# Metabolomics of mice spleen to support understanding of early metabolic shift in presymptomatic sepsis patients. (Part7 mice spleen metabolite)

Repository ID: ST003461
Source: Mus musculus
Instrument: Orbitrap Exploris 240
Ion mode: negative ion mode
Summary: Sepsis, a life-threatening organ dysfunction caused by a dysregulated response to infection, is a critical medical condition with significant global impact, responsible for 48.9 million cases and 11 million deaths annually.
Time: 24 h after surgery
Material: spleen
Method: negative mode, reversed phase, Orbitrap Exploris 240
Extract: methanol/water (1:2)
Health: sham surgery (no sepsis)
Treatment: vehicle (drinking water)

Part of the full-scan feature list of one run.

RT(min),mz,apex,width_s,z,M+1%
7.18,100.934,7.9e5,5,-,-
7.21,125.873,5.1e5,32,-,-
7.23,298.943,3.7e6,3,1,4
7.24,145.931,9.8e5,14,-,-
7.24,138.020,9.5e5,4,1,7
7.27,68.996,1.4e6,7,-,-
7.27,309.963,4.8e5,3,1,15
7.29,187.098,2.5e6,3,1,10
7.32,171.103,5.3e5,3,1,10
7.34,100.934,9.7e5,9,-,-
7.37,68.996,1.4e6,7,-,-
7.39,412.207,1.5e6,3,1,23
7.39,361.209,8.9e5,3,1,18
7.39,344.219,6.9e5,3,1,16
7.39,334.191,4.3e5,3,1,15
7.41,625.430,2.3e6,3,1,36
7.41,739.423,2.1e6,3,1,36
7.41,661.407,1.6e6,3,1,34
7.41,688.426,1.5e6,3,1,31
7.41,671.436,1.5e6,3,1,37
7.41,684.413,8.7e5,3,1,38
7.42,501.330,4.4e5,3,1,25
7.47,569.317,4.7e5,3,1,30
7.54,100.934,8.1e5,3,-,-
7.61,100.934,2.0e6,8,-,-
7.62,145.931,1.4e6,14,-,-
7.63,68.996,1.5e6,15,-,-
7.73,242.176,1.7e6,3,1,13
7.74,413.975,6.2e5,3,1,29
7.77,100.934,2.0e6,4,-,-
7.77,68.996,1.6e6,19,-,-
7.83,383.982,4.0e6,3,1,23
7.83,373.953,1.5e6,3,1,21
7.94,100.934,1.8e6,15,-,-
7.97,293.176,5.9e5,3,1,18
8.01,207.139,9.1e5,3,1,14
8.07,472.834,5.1e5,92,-,-
8.09,68.996,1.3e6,9,-,-
8.10,145.931,2.1e6,26,-,-
8.10,660.168,1.1e6,3,1,40
8.21,68.996,1.2e6,4,-,-
8.28,68.996,1.3e6,7,-,-
8.28,394.890,4.7e5,95,-,-
8.29,458.001,2.1e6,3,1,28
8.29,447.972,6.4e5,3,1,31
8.31,100.934,1.1e6,2,-,-
8.34,100.934,1.8e6,13,-,-
8.37,68.996,1.2e6,7,-,-
8.52,265.148,4.1e6,3,1,12
8.54,68.996,1.2e6,11,-,-
8.57,217.866,8.3e5,62,-,-
8.58,297.153,2.1e6,8,1,17
8.61,135.902,2.3e6,66,1,3
8.61,225.897,2.2e6,66,-,-
8.61,100.934,2.1e6,12,-,-
8.61,125.873,1.4e6,53,1,3
8.61,215.869,1.4e6,62,-,-
8.61,211.918,1.2e6,66,-,-
8.61,227.894,6.6e5,67,-,-
8.61,167.928,6.5e5,66,-,-
8.61,224.896,5.0e5,60,-,-
8.61,234.924,4.8e5,63,-,-
8.62,145.931,2.5e6,41,-,-
8.62,235.926,2.5e6,73,-,-
8.62,221.947,1.6e6,72,-,-
8.62,177.957,8.1e5,69,-,-
8.71,206.973,1.1e6,62,-,-
8.73,180.973,4.4e5,81,-,-
8.75,100.934,1.7e6,7,-,-
8.75,125.873,1.3e6,9,-,-
8.80,556.228,1.8e6,5,1,56
8.80,546.199,9.2e5,6,1,41
8.81,411.305,2.6e7,4,1,27
8.81,457.311,2.2e7,3,1,28
8.81,823.619,3.3e6,3,1,53
8.81,525.299,2.7e6,3,1,31
8.81,68.996,2.3e6,7,-,-
8.81,479.293,2.0e6,4,1,29
8.81,474.301,1.6e6,3,1,25
8.81,447.282,1.4e6,3,1,26
8.81,845.600,9.7e5,3,1,59
8.81,511.230,9.6e5,4,1,29
8.81,547.281,6.8e5,5,1,24
8.81,470.288,5.9e5,3,1,24
8.81,723.482,5.9e5,3,1,46
8.81,876.530,5.7e5,3,1,63
8.81,625.223,5.3e5,5,1,34
8.81,552.234,5.1e5,4,1,33
8.81,536.171,4.6e5,5,-,-
8.82,299.919,6.2e5,7,1,14
8.86,309.174,2.9e6,4,1,14
8.87,100.934,1.2e6,7,-,-
8.92,68.996,1.2e6,3,-,-
8.93,100.934,1.9e6,15,-,-
8.94,532.020,1.2e6,3,1,42
8.94,521.991,5.4e5,3,1,44
8.98,311.169,4.0e6,7,1,19
9.07,353.200,2.0e6,3,1,20
9.07,68.996,1.3e6,8,-,-
9.09,436.132,7.6e5,4,1,23
9.09,446.161,7.0e5,4,1,25
9.09,472.109,5.0e5,4,1,20
9.12,145.931,2.3e6,19,-,-
9.19,421.227,3.4e6,4,1,23
9.19,100.934,1.9e6,7,-,-
9.19,125.873,1.5e6,21,-,-
9.19,127.870,9.2e5,34,-,-
9.20,397.227,9.5e5,4,1,24
9.21,68.996,1.2e6,5,-,-
9.25,68.996,1.4e6,3,-,-
9.27,398.072,7.0e5,3,1,19
9.28,100.934,2.2e6,7,-,-
9.28,441.253,7.3e5,4,1,23
9.36,485.279,4.4e5,4,1,27
9.43,293.179,1.7e6,4,1,14
9.44,100.934,2.6e6,9,-,-
9.45,325.184,4.7e6,7,1,19
9.47,68.996,1.4e6,14,-,-
9.51,100.934,2.4e6,8,-,-
9.60,125.873,1.4e6,32,-,-
9.61,145.931,2.7e6,36,-,-
9.64,68.996,1.2e6,5,-,-
9.83,100.934,1.1e6,4,-,-
9.95,337.206,7.0e5,4,1,19
10.01,100.934,1.9e6,7,-,-
10.03,339.200,1.8e6,7,1,25
10.04,68.996,1.3e6,15,-,-
10.11,100.934,2.3e6,6,-,-
10.12,145.931,2.6e6,38,-,-
10.12,68.996,1.2e6,4,-,-
10.25,100.934,2.0e6,3,-,-
10.26,68.996,1.2e6,9,-,-
10.26,381.232,4.4e5,4,1,20
10.34,68.996,1.2e6,9,-,-
10.35,100.934,1.2e6,8,-,-
10.40,145.931,2.4e6,3,-,-
10.44,100.934,2.1e6,5,-,-
10.61,100.934,2.2e6,11,-,-
10.68,145.931,3.1e6,28,-,-
10.77,100.934,1.9e6,3,-,-
10.82,68.996,1.2e6,18,-,-
10.84,100.934,1.3e6,5,-,-
10.94,100.934,2.2e6,5,-,-
10.95,145.931,3.1e6,7,-,-
10.96,68.996,1.2e6,9,-,-
11.11,100.934,2.6e6,4,-,-
11.11,68.996,1.2e6,5,-,-
11.25,145.931,3.4e6,32,-,-
11.26,100.934,2.3e6,8,-,-
11.26,68.996,1.1e6,5,-,-
11.35,68.996,1.2e6,4,-,-
11.45,100.934,2.3e6,5,-,-
11.61,100.934,2.2e6,4,-,-
11.73,145.931,2.9e6,5,-,-
11.88,68.996,1.1e6,3,-,-
11.92,145.931,2.9e6,21,-,-
11.93,100.934,1.9e6,18,-,-
11.98,68.996,1.1e6,6,-,-
12.09,100.934,2.2e6,29,-,-
12.20,68.996,1.2e6,18,-,-
12.27,145.931,3.1e6,64,-,-
12.39,68.996,1.1e6,6,-,-
12.44,100.934,8.7e5,7,-,-
12.46,68.996,1.2e6,15,-,-
12.70,68.996,1.1e6,6,-,-
12.84,68.996,1.2e6,22,-,-
13.07,100.934,1.4e6,4,-,-
13.13,100.934,1.2e6,3,-,-
13.16,68.996,1.1e6,7,-,-
13.21,100.934,1.3e6,5,-,-
13.28,100.934,2.5e6,9,-,-
13.38,68.996,1.1e6,9,-,-
13.42,68.996,1.1e6,6,-,-
13.44,100.934,2.2e6,9,-,-
13.45,145.931,3.2e6,20,-,-
13.54,145.931,3.2e6,20,-,-
13.54,68.996,1.1e6,7,-,-
13.60,100.934,2.1e6,6,-,-
13.68,100.934,1.3e6,7,-,-
13.68,68.996,1.1e6,7,-,-
13.76,100.934,2.1e6,5,-,-
13.78,68.996,1.1e6,7,-,-
13.86,68.996,1.1e6,5,-,-
13.94,100.934,2.3e6,5,-,-
13.94,127.870,1.0e6,285,-,-
13.95,68.996,1.1e6,4,-,-
14.07,68.996,1.1e6,17,-,-
14.09,145.931,3.2e6,15,-,-
14.09,100.934,2.1e6,7,-,-
14.14,100.934,1.3e6,3,-,-
14.28,100.934,3.0e6,16,-,-
14.29,145.931,3.0e6,9,-,-
14.43,412.192,1.1e6,11,1,27
14.45,68.996,1.5e6,17,-,-
14.48,100.934,1.7e6,10,-,-
14.77,145.931,3.0e6,39,-,-
14.77,100.934,2.8e6,7,-,-
14.93,100.934,2.5e6,9,-,-
